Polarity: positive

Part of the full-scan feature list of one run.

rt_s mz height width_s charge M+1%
730 195.139 3.0e0 4 - -
731 313.911 7.1e0 7 - -
731 394.360 1.2e1 4 - -
732 130.011 6.1e0 4 - -
732 502.376 4.1e0 6 - -
732 291.901 3.0e0 7 - -
732 444.367 3.0e0 4 - -
732 186.971 2.9e1 4 - -
732 182.976 2.8e1 3 - -
732 130.971 1.6e1 5 - -
732 100.015 1.1e1 8 - -
732 358.278 8.1e0 2 - -
732 108.526 2.0e0 4 - -
733 101.069 9.8e0 4 - -
733 277.194 1.3e1 4 - -
733 101.012 8.1e0 8 - -
734 522.369 3.2e1 7 - -
734 357.283 8.1e0 3 - -
734 114.976 6.1e0 6 - -
735 141.002 2.3e1 9 - -
735 112.519 1.9e1 5 - -
735 102.096 7.1e0 3 - -
735 112.974 6.1e0 3 - -
735 119.964 3.0e0 4 - -
735 112.088 2.0e0 5 - -
735 102.032 4.1e0 4 - -
736 159.962 5.1e0 3 - -
737 109.521 4.1e0 5 - -
737 161.974 3.0e0 4 - -
738 111.525 3.4e1 7 - -
738 110.022 3.0e1 4 - -
738 178.990 8.1e0 4 - -
738 130.013 6.1e0 4 - -
739 427.342 3.0e0 4 - -
739 102.122 3.0e0 4 - -
740 113.967 3.4e1 11 1 12
740 125.969 8.1e0 4 - -
740 905.487 2.0e0 5 - -
741 165.996 1.8e1 7 - -
741 100.011 1.2e1 6 - -
